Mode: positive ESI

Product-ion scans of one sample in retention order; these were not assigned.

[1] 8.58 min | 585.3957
81.0323:42 87.0443:30 99.0804:24 108.0853:65 115.0751:61 117.0907:38 137.1066:26 157.1241:36 166.1269:39 175.1314:30 186.1274:33 195.8074:31 214.1355:22 215.1607:23 233.1749:29 267.1902:26 272.1771:18 273.1886:30 350.2118:18 361.2284:40 387.2303:21 389.2484:29 445.2744:27 447.2865:34 503.3296:37 505.3349:18 535.3506:23 563.3676:22 580.3328:18 582.4256:22 583.4205:20 583.4587:25 585.3927:999

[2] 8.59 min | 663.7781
79.0678:19 81.0320:32 99.0814:72 101.0974:22 108.0861:102 117.0922:90 137.1045:49 157.1183:47 175.1306:99 184.0718:48 186.1251:25 187.1152:23 215.1450:33 215.1753:26 219.1534:19 233.1744:59 244.1630:21 248.1756:20 291.2193:19 389.2509:38 423.3647:19 493.3193:21 504.8301:20 521.3202:20 564.3869:37 621.4532:31 660.4720:43 660.5109:44 661.4577:66 661.7784:30 662.1120:27 663.7777:999

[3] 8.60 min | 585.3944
87.0428:27 99.0824:43 101.0987:19 108.0851:83 115.0777:19 117.0897:86 137.1064:15 157.1241:20 159.1200:16 175.0936:19 175.1337:45 185.1180:16 186.1236:38 195.1482:15 195.8021:20 206.1425:15 215.1481:29 233.1732:53 244.1508:18 291.2285:16 302.2090:16 331.2112:15 380.2433:16 395.3647:16 442.2905:14 447.2958:30 468.3465:14 504.3150:17 505.3351:40 563.3823:26 576.5555:14 582.4064:13 582.8955:15 583.4345:23 585.3930:999

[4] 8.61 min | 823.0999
87.0450:347 99.0814:283 101.0962:293 108.0860:455 115.0744:368 117.0906:861 137.1055:488 157.1239:297 159.1370:120 166.1284:190 175.1332:999 176.1344:146 195.1492:150 204.1541:342 224.1677:123 233.1764:711 262.1948:423 263.1992:103 271.1982:91 291.2164:446 291.7219:115 320.2390:138 320.7437:87 349.2632:128 367.2714:80 407.2936:88 425.3134:113 465.3542:105 483.3561:94 541.4020:103 658.4839:102 819.6168:499 819.8671:98 820.6193:284 821.5387:205 821.5847:148

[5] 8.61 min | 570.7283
81.0325:226 87.0421:247 99.0791:140 101.0980:137 108.0868:999 115.0748:313 117.0914:830 137.1079:158 143.1037:129 157.1056:224 157.1191:241 166.1284:401 175.1304:524 186.1222:256 195.1510:232 195.8053:283 206.1370:152 208.1369:118 215.1509:199 224.1705:215 233.1750:171 235.1559:99 244.1632:118 255.1580:122 273.1829:146 375.2326:131 389.2453:186 433.2813:294 447.2891:304 491.3228:139 505.3346:177 506.3312:108 563.3819:209 567.8989:101 568.4017:167 568.8787:167

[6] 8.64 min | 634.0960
87.0446:60 99.0779:36 108.0851:91 115.0760:29 117.0896:140 118.0943:23 137.1079:47 157.1216:33 159.1355:26 166.1276:33 175.1346:91 185.1174:48 191.1254:37 215.1461:38 233.1768:84 235.1655:28 237.1711:26 247.8270:25 253.1886:22 273.1926:24 333.1849:28 347.2064:28 387.2372:24 388.2442:24 389.2477:29 427.2922:27 447.3013:36 449.2718:32 505.3308:33 549.3630:31 563.3797:30 621.4139:26 631.4445:60 632.1611:30 632.4249:35 634.0914:999

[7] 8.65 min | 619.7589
87.0424:59 99.0811:84 108.0857:140 117.0914:187 157.1253:63 166.1244:57 175.1332:115 212.9178:66 215.1456:81 233.1729:81 243.9414:56 245.9370:181 246.9225:61 247.9296:98 248.9145:73 267.9411:80 269.9355:80 274.9313:78 287.9452:57 288.9322:74 289.9433:64 290.9265:52 291.9390:56 309.9531:57 331.9538:129 351.9563:81 393.9686:137 413.9773:114 455.9868:58 475.9924:72 477.9903:140 540.0067:329 558.0142:147 616.4844:85 617.4372:154 619.7513:999

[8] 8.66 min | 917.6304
87.0425:15 99.0812:19 108.0878:14 115.0746:11 117.0912:56 157.1258:11 159.1357:12 175.1346:39 224.1672:12 231.1581:13 233.1707:16 234.1805:15 244.1743:12 255.1957:12 262.1957:10 291.2172:21 349.2669:14 383.2707:11 389.2562:13 407.3016:11 447.2827:13 483.3501:10 505.3335:12 621.4196:17 665.4496:10 679.4502:13 825.5535:13 844.5759:52 845.0792:28 845.5801:27 913.6229:16 915.1533:23 915.5403:13 915.6506:62 916.0966:26 917.6270:999

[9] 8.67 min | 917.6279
87.0423:11 101.0941:13 108.0858:14 115.0755:29 117.0901:38 133.0845:10 175.1311:31 186.1231:10 204.1517:9 215.1685:11 224.1688:9 233.1731:30 255.1865:12 291.7187:10 331.2265:12 389.2570:9 407.3063:13 419.2551:10 512.3414:10 549.3730:9 563.3715:12 679.4551:15 737.5109:12 781.5312:16 795.5436:12 830.0699:10 844.5887:22 845.0822:27 846.0860:18 853.5788:9 866.0872:18 913.6411:10 915.0369:9 915.1638:34 915.6448:69 917.6267:999

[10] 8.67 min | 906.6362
87.0453:219 99.0803:223 101.0973:352 115.0767:350 117.0934:459 159.1375:258 175.1336:422 179.1143:297 208.1382:323 215.1402:230 233.1738:544 237.1612:227 259.1764:214 273.1880:544 295.2028:317 302.2083:343 331.2165:302 353.2450:251 389.2480:433 419.2607:254 535.3405:247 563.3730:536 593.3965:238 621.4140:300 622.4191:227 651.4365:240 665.4376:302 709.4781:413 737.5021:352 781.5159:326 795.5569:258 825.5567:227 902.6113:726 903.1056:942 903.6107:999 904.1079:466

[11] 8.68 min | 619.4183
81.0305:34 99.0785:35 108.0868:100 115.0767:52 117.0914:104 137.1063:58 157.1207:31 166.1290:46 175.1314:59 186.1232:51 195.8041:31 215.1486:56 233.1762:70 243.9430:36 244.1661:32 245.9377:53 246.9174:36 273.1870:25 287.9463:41 289.9432:40 290.9267:26 329.9565:24 351.9604:32 393.9676:30 413.9741:31 415.9711:31 447.2970:35 455.9831:38 475.9890:28 477.9904:35 540.0054:130 558.0131:53 615.4816:36 616.4839:88 617.4373:84 619.4163:999

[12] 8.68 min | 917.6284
99.0820:7 101.0984:12 108.0855:12 115.0768:17 117.0905:16 137.1141:7 157.1250:10 159.1388:11 175.1327:26 197.1447:8 204.1540:15 233.1738:22 262.1943:12 291.2144:11 331.2346:7 465.3488:7 491.3206:7 505.3284:8 563.3706:13 621.4143:11 679.4662:12 709.4767:9 776.5215:7 830.0418:8 844.5873:22 845.0878:17 845.5944:7 858.8809:7 895.6081:7 913.5995:13 915.0081:8 915.1480:47 915.5114:8 915.6582:38 916.0751:11 917.6263:999

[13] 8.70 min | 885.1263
87.0453:271 99.0787:334 115.0734:282 117.0924:676 157.1241:239 175.1319:587 186.1275:300 215.1496:228 237.1636:293 244.1670:781 266.1797:405 273.1888:719 291.2147:237 302.2061:321 324.2203:251 331.2295:339 387.2377:227 389.2564:300 411.2890:294 447.2936:581 505.3336:432 561.3648:230 563.3790:482 621.4196:410 679.4608:478 723.5010:241 737.4957:253 781.5238:366 795.5397:260 839.5758:303 853.5976:342 880.5886:316 881.0981:633 881.6065:999 882.0882:435 882.6298:391

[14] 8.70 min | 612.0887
81.0319:211 99.0799:679 108.0870:251 117.0913:999 137.1055:600 157.1038:198 157.1217:305 166.1259:398 175.1340:496 186.1246:307 215.1490:298 233.1754:481 237.1573:192 244.1736:190 247.8278:285 257.8328:253 273.1884:226 350.2205:222 389.2495:313 408.2600:217 409.7753:198 410.2710:205 419.2557:283 424.2705:281 433.2770:200 438.2872:256 447.2956:224 453.2926:277 460.3055:239 505.3368:322 511.8362:190 609.3885:441 609.7344:253 610.0679:258 610.3937:326 610.5231:264

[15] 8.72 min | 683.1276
87.0432:62 89.0603:26 99.0822:60 101.0776:28 108.0868:70 115.0738:53 117.0892:172 137.1049:50 157.1229:54 166.1311:28 175.1337:68 186.1204:25 195.1516:57 204.1564:25 215.1418:51 233.1733:49 305.1668:25 341.2208:49 345.2118:31 419.2603:29 435.2951:24 519.3217:36 653.4260:26 679.4630:59 680.4694:32 681.1504:59 681.4387:32 681.4829:38 683.1248:999

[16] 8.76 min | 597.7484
81.0304:547 108.0850:531 115.0765:685 117.0908:999 118.0946:250 137.1081:282 175.1344:858 186.1227:648 223.8132:316 233.1706:340 243.1569:383 244.1651:335 247.8283:659 248.1628:404 273.1937:313 291.2169:324 302.2141:343 373.2425:260 380.2452:287 380.7536:271 389.2459:577 402.7673:343 407.3690:454 409.2699:428 431.2802:330 431.7831:345 433.2836:255 438.2855:433 445.2780:263 447.2888:529 460.3067:303 491.3188:271 503.3201:266 505.3383:324 563.3803:244 595.3928:290

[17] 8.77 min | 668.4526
81.0312:22 87.0425:44 99.0771:37 108.0861:75 115.0733:62 117.0893:78 137.1053:39 157.1225:36 166.1283:24 173.1543:17 175.1316:86 177.1134:25 186.1231:22 195.1460:29 206.1415:25 215.1528:21 221.1415:17 233.1758:67 235.1607:26 244.1644:22 302.7100:24 377.2173:23 389.2540:31 447.2957:44 449.2788:17 505.3441:18 563.3704:17 620.4062:21 621.4139:21 665.4567:32 666.4713:31 668.4479:999

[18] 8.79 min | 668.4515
87.0433:27 99.0804:42 101.0941:21 108.0865:29 115.0754:41 117.0915:45 133.0854:21 137.1082:51 157.1230:25 166.1308:19 175.1350:24 195.8052:17 214.1409:17 215.1497:28 224.1673:24 233.1747:48 234.1811:17 244.1674:18 253.1913:23 319.1751:19 359.2200:17 493.2913:23 505.3314:41 563.3869:17 609.3719:17 614.0786:17 621.4193:17 665.4433:28 666.4611:17 666.8012:19 668.4481:999

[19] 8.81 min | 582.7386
81.0318:213 87.0460:210 99.0793:337 108.0858:544 115.0738:183 117.0895:999 137.1062:256 157.1048:408 166.1281:324 175.1339:448 186.1266:315 215.1415:393 228.8152:459 233.1754:393 244.1684:369 247.8295:638 267.1778:323 273.1913:355 291.2173:180 302.2080:276 342.2232:184 371.2411:135 380.2462:321 389.2537:282 409.2668:359 409.7688:281 411.3653:436 437.2837:134 438.2879:325 445.2811:131 447.2968:274 467.3097:283 487.3206:164 496.3298:172 505.3297:280 563.3811:159

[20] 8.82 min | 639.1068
81.0310:526 87.0448:778 99.0790:382 101.0782:238 108.0851:570 115.0753:306 117.0892:999 137.1053:323 157.1197:497 161.1152:197 166.1259:990 175.1338:497 186.1257:403 195.1467:529 195.8034:235 214.1353:259 215.1492:344 233.1796:270 244.1620:203 291.2166:200 301.1969:206 302.2006:200 317.2025:247 389.2506:405 405.2446:215 431.2823:223 433.2786:344 447.3041:238 448.2997:270 505.3349:394 562.3698:217 617.4551:235 621.4221:385 635.4680:350 637.4402:285 637.4797:364

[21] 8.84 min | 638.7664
81.0306:39 87.0447:50 99.0797:32 101.0967:34 108.0848:126 115.0741:18 117.0910:80 133.0847:18 137.1055:55 157.1180:23 159.1260:17 166.1284:38 175.1328:71 176.1376:15 177.1186:24 185.1151:16 186.1255:47 195.1476:37 195.8042:35 206.1367:26 215.1577:17 224.1708:15 233.1746:43 235.1604:17 244.1682:33 254.1817:15 273.1829:14 291.2151:18 302.2112:16 305.8682:16 389.2513:28 405.2461:22 447.2932:35 563.3751:19 621.4096:17 638.7629:999

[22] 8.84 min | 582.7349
81.0310:326 87.0442:149 99.0811:420 108.0857:393 115.0761:239 117.0904:999 118.0941:130 157.1034:202 175.1332:319 186.1246:318 215.1443:327 228.8182:199 233.1747:281 244.1655:359 247.8317:482 248.1645:390 267.1772:332 273.1880:274 302.2107:181 313.2033:200 331.2146:197 380.2459:256 380.7490:157 387.2379:135 389.2529:282 400.2606:207 409.2681:306 409.7683:174 411.3576:315 438.2902:353 438.7907:245 447.2926:324 467.3080:243 496.3277:197 506.3397:136 563.3726:148

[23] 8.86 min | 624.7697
117.0907:33 477.9901:34 540.0051:63 622.0285:999 623.0328:197

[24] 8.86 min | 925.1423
87.0428:15 101.0948:20 108.0853:15 115.0772:19 117.0915:38 118.0966:12 157.1212:24 166.1297:22 175.1328:57 186.1246:16 195.1477:22 197.1419:12 219.1590:12 226.1667:16 233.1696:19 253.1886:23 262.1977:22 291.2159:30 302.2091:16 321.2160:12 379.2697:17 407.3014:14 425.3134:15 465.3467:15 622.4304:12 781.5256:12 844.5886:27 873.1005:30 873.5986:14 895.6187:12 921.9993:24 922.1436:51 922.6492:23 923.1381:37 923.6277:174 925.1366:999

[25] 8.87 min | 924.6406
99.0775:12 101.0951:11 115.0769:19 117.0922:39 137.1062:30 157.1206:27 159.1385:13 175.1309:48 195.1493:13 197.1145:12 204.1569:18 215.1638:22 228.1649:11 233.1739:47 264.1752:11 277.7048:12 289.1977:12 291.2136:26 320.2368:14 349.2618:12 407.3025:11 447.2910:12 603.4048:13 679.4551:10 707.4672:11 737.5171:10 795.5363:12 863.1213:15 872.5933:16 873.1006:29 921.6509:11 922.0161:32 922.1624:44 922.6478:25 923.1140:20 924.6361:999

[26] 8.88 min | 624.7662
108.0858:36 117.0900:47 245.9348:36 393.9727:35 477.9880:42 540.0082:51 558.0162:43 622.0281:999 623.0310:166

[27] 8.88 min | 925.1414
87.0460:24 99.0796:13 101.0978:32 115.0750:20 117.0894:49 118.0944:9 137.1037:12 157.1211:21 159.1396:22 166.1257:17 175.1332:59 195.1481:15 204.1556:18 231.1631:11 233.1733:53 243.1606:11 262.1930:14 291.2179:30 302.2136:12 309.1884:9 349.2607:12 425.3136:9 447.2896:9 465.3400:11 505.3339:13 737.5003:9 872.5878:12 873.0947:10 921.1379:9 921.6146:15 922.0129:19 922.1566:62 922.6650:33 923.1637:23 923.6313:170 925.1379:999

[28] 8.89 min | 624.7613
245.9361:31 267.9410:31 287.9497:31 475.9964:33 477.9906:44 540.0076:67 558.0168:49 622.0283:999 623.0336:167 624.7562:175

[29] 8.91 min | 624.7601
117.0911:34 455.9880:30 477.9902:47 540.0075:51 558.0179:33 622.0295:999 623.0335:185 624.7563:240

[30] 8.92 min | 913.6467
99.0788:281 101.0974:302 115.0739:429 117.0911:999 157.1214:869 175.1322:999 186.1236:370 215.1465:416 233.1742:843 237.1579:281 244.1645:570 273.1857:869 302.2091:388 331.2249:356 371.2407:359 375.2368:380 389.2626:507 447.2891:809 491.3224:562 505.3377:601 549.3661:304 563.3743:580 607.4101:310 621.4194:999 679.4630:567 723.4936:346 737.5015:614 781.5261:572 782.5256:286 795.5461:661 839.5646:518 853.5865:299 909.6141:723 910.1151:944 910.6177:656 911.6247:520

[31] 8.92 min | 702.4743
99.0815:51 101.0975:44 108.0860:35 115.0747:26 117.0897:74 118.0937:25 133.0862:20 137.1058:19 166.1281:25 175.1322:54 186.1235:22 233.1767:31 256.1752:19 272.8547:20 291.8586:23 367.2690:29 389.2440:36 439.2773:30 447.2901:29 551.3368:19 621.4142:30 667.4287:25 687.4533:20 698.4818:107 698.9879:350 699.3893:19 699.4922:202 699.9869:104 700.1495:19 700.4875:36 700.8091:29 702.4713:999

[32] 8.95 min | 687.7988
81.0286:22 99.0804:65 103.0748:24 108.0858:43 115.0759:31 115.1112:43 117.0922:69 137.1070:26 157.1237:47 166.1304:35 173.1526:31 175.1321:67 186.1250:35 195.1482:24 214.1547:49 215.1467:27 233.1797:28 243.1742:31 244.1613:35 291.2157:21 302.2171:28 389.2614:25 435.2561:27 445.2738:33 505.3320:26 551.3423:21 563.3761:52 621.4238:24 684.4493:20 685.4932:22 685.8100:24 686.1332:20 687.7943:999

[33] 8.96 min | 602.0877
81.0321:229 87.0435:284 99.0798:383 108.0874:437 117.0903:999 137.1057:388 157.1066:178 157.1193:196 166.1255:154 175.1325:663 186.1225:283 215.1445:282 228.8123:167 233.1732:387 244.1646:187 247.8309:279 248.1663:200 267.1743:172 273.1825:445 291.2170:184 302.2128:387 306.2059:169 331.2363:151 371.2413:199 380.2484:166 409.2648:293 409.7708:174 411.3604:535 438.2910:187 438.7897:283 447.2946:312 467.3127:219 487.3279:158 496.3361:163 505.3361:171 545.3685:149

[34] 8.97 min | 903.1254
99.0807:9 101.0952:10 115.0764:11 117.0906:22 137.1061:10 157.1216:11 166.1280:10 175.1337:27 186.1249:6 204.1570:9 226.1668:6 233.1758:28 255.1877:9 262.2002:11 291.2148:16 320.2342:8 349.2588:8 563.3771:11 619.4067:8 621.4258:13 899.6409:14 900.1440:44 900.6451:40 901.1504:29 901.6175:205 903.1260:999

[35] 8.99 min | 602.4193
81.0321:246 99.0795:297 108.0844:287 115.0752:236 117.0901:408 137.1087:144 157.1203:155 175.1328:519 186.1229:178 215.1447:190 228.8177:121 233.1738:237 244.1680:201 247.8304:316 248.1655:195 267.1775:231 273.1867:192 291.2196:128 302.2100:220 351.2221:134 371.2358:137 380.2440:370 387.2321:130 389.2495:263 409.2679:278 411.3609:999 412.3640:445 429.2841:126 438.2859:356 438.7890:189 447.2922:286 467.3070:200 496.3221:219 505.3289:204 563.3730:212 599.7310:207

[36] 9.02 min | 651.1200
81.0312:434 87.0448:469 99.0804:661 108.0873:875 115.0737:768 117.0910:963 137.1079:512 157.1194:498 166.1274:405 175.1326:857 215.1496:420 233.1768:999 243.1581:508 257.8306:676 267.8454:345 273.1883:345 277.1837:338 281.8524:363 302.2087:341 375.2383:377 389.2489:348 411.3600:323 419.2633:427 430.2887:309 438.2942:597 453.2975:395 467.3056:395 482.3354:306 489.3221:487 505.3326:508 525.3504:306 621.4122:334 648.0922:996 648.4246:885 648.7651:483 649.4305:676

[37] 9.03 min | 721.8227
81.0316:39 87.0465:50 99.0799:56 101.1012:43 108.0852:55 115.0773:37 117.0893:75 137.1076:69 157.1006:34 157.1222:62 175.1023:27 175.1334:45 186.1262:40 195.1460:35 233.1722:60 273.2050:32 315.8732:34 357.2248:27 389.2376:32 447.3018:35 642.9293:29 659.0267:30 673.1188:71 686.4594:29 713.2985:28 718.1323:44 718.9996:40 719.4224:35 719.8415:26 720.1614:61 721.8222:999

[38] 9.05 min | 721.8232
81.0311:36 87.0450:34 99.0812:82 101.0973:32 108.0846:26 115.0767:39 117.0918:86 133.0859:36 137.1064:72 157.1216:28 159.1204:33 159.1362:33 166.1276:40 175.1329:60 177.1258:27 195.1468:44 233.1708:54 291.2243:25 621.4221:28 623.4040:25 672.7908:28 682.4391:27 698.4703:28 709.4679:27 718.4968:44 719.4211:26 719.4746:38 719.5087:35 719.8400:36 720.1799:41 721.8188:999

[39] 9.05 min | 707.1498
89.0580:33 99.0795:79 101.0966:53 108.0848:42 115.0760:52 117.0776:34 117.0894:46 130.0970:42 157.1243:56 159.1366:38 166.1277:60 175.1342:131 186.1283:35 195.8083:35 206.1394:34 235.1579:35 244.1648:38 273.6950:39 350.2101:33 447.2978:53 467.8022:37 477.3064:40 491.3228:42 618.9427:36 619.4032:49 651.4189:35 658.4587:41 658.7860:40 679.4567:44 703.4769:67 704.4903:80 705.1519:52 705.4899:121 707.1422:999

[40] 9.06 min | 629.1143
79.0647:258 81.0311:466 87.0444:966 99.0800:413 101.0762:255 103.0712:175 108.0855:999 115.0760:450 117.0906:751 130.0977:486 137.1062:681 157.1228:506 175.1302:605 186.1251:175 210.8134:317 215.1571:215 233.1734:513 235.1622:317 237.1568:179 244.1726:192 273.1971:172 291.2110:271 325.8823:182 371.2349:304 375.2202:205 389.2534:354 411.2895:212 433.2818:331 447.2935:285 503.3254:192 505.3394:351 561.3571:192 563.3790:377 619.4028:294 621.4237:324 627.4021:222
